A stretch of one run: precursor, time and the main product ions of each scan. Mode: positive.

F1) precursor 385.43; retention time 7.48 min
353.1723 100
367.2223 64
325.3050 47
341.2799 26
311.2948 23
357.2896 19
368.3290 18
354.2389 16
326.2495 15
323.2901 12
355.3526 10
349.3210 10
321.1528 9
339.3694 9
335.2561 8
297.2725 8
293.2014 7
309.3477 7
327.2093 6
282.2314 6
222.2197 6
291.3153 5

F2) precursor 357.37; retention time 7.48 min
325.0855 100
339.2244 69
297.2006 51
329.2220 43
283.1714 25
321.1940 18
326.0736 17
340.2471 17
313.3577 15
279.1579 15
307.1986 13
265.2938 11
269.1603 11
330.2703 10
199.1306 10
315.1468 9
227.2866 9
223.0926 8
293.1992 8
327.4082 7
296.2156 7
258.1301 7

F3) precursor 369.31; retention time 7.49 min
337.1829 100
351.3611 81
309.2069 60
295.0979 31
341.1681 27
325.2577 21
333.2427 14
267.2704 12
323.2342 12
281.2884 12
269.2874 12
319.3262 12
287.1645 8
307.1894 8
339.4106 8
352.4300 8
342.2631 7
263.1798 7
338.2475 6
223.1819 6
321.0352 6
279.2246 6

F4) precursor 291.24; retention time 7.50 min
259.1551 100
273.1720 82
231.1830 32
249.2361 27
247.2680 25
263.0620 23
274.2342 20
217.2043 14
275.8948 12
245.1370 12
260.1877 12
235.1072 10
248.1471 9
232.2172 7
219.1488 7
229.2091 6
241.2314 6
264.1331 6
207.1429 6
218.1531 5
255.1462 5
246.1979 5

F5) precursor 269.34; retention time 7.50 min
237.1008 100
251.1566 71
241.1359 40
209.1777 32
195.1178 24
252.3022 23
254.0524 17
223.2474 13
242.2339 12
238.2398 12
213.2344 11
227.2484 11
226.1836 11
233.1349 10
197.1505 10
253.0854 10
225.2360 10
210.2365 6
239.1544 6
211.2444 6
199.1937 6
224.2339 6

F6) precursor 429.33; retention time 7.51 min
397.2910 100
411.2338 67
412.2884 43
398.2597 42
369.3128 27
385.3863 25
355.2979 20
393.4299 17
379.2197 16
386.3431 14
341.2692 13
370.2808 13
351.2907 11
383.2555 11
401.3806 10
384.3367 10
356.1739 10
367.4318 8
325.3096 7
392.6696 7
387.3544 7
327.3459 6

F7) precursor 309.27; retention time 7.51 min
277.2204 100
291.2097 81
249.2083 42
235.2265 25
265.2723 17
263.2115 16
281.2019 14
247.1740 10
259.2024 9
236.1837 9
250.2760 8
292.3119 8
278.1906 8
221.1629 7
279.2536 7
267.2797 6
273.2566 6
193.1444 6
237.1168 6
299.9699 6
282.1485 6
266.1189 5

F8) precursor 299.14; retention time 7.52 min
267.1570 100
281.2296 71
239.1653 31
271.1378 26
225.2128 18
263.1803 14
255.1633 14
253.1647 11
257.1918 10
211.2421 9
282.1808 8
284.1736 8
240.1573 7
243.0940 6
197.1683 6
254.3115 6
237.2511 6
256.1431 5
269.2918 5
229.2479 5
223.1374 5
270.0851 5

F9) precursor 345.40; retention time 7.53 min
313.2247 100
327.2383 84
317.3328 59
285.2113 50
301.2495 37
328.2745 35
271.2605 22
299.2709 21
286.2020 19
314.2490 19
302.2758 17
309.3135 16
300.3462 14
315.2150 14
257.2448 12
283.2848 12
287.2655 11
318.2242 10
272.2030 9
303.1298 9
281.2347 9
211.0461 9

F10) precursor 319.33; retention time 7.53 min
287.2281 100
301.3318 62
259.2511 35
291.1872 34
245.2417 25
263.1145 12
273.2351 12
269.2919 12
261.2418 11
302.2811 11
227.2515 11
241.1259 10
232.2787 9
290.1667 9
288.1175 8
255.1832 8
231.2281 8
215.1641 8
175.2259 8
219.2109 7
242.2891 7
177.0302 6

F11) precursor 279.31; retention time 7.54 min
247.0777 100
261.1722 67
219.1445 22
251.1037 16
262.1758 15
235.1439 11
233.2677 10
205.2001 9
167.0711 8
229.1005 7
248.2070 7
237.1682 6
243.2888 6
201.1852 6
223.2679 5
221.2483 5
191.2061 5
265.1088 5
149.0781 4
215.2352 4
189.1900 3
203.1980 3

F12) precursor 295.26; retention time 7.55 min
263.1492 100
277.1958 59
235.2197 26
237.2415 16
221.1683 16
267.1854 13
251.2712 11
278.2877 11
264.1949 11
249.2633 9
207.2278 8
285.8404 8
253.1973 8
245.2124 7
217.2740 6
231.2237 6
222.1909 6
193.2451 5
209.1450 5
233.2781 4
223.2803 4
248.2467 4

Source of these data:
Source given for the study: uncultured eukaryote
Mass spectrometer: LTQ XL
Preparation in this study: Seawater dissolved organic matter extracted on PPL resin, eluted with methanol; LTQ XL mass spectrometry.
Extract: PPL resin solid-phase extraction, methanol eluate
Method: LTQ XL
Material: marine dissolved organic matter from seawater
Setting: pier seawater
Title: SIO Pierwater Marine DOM extract by PPL Resin
MassIVE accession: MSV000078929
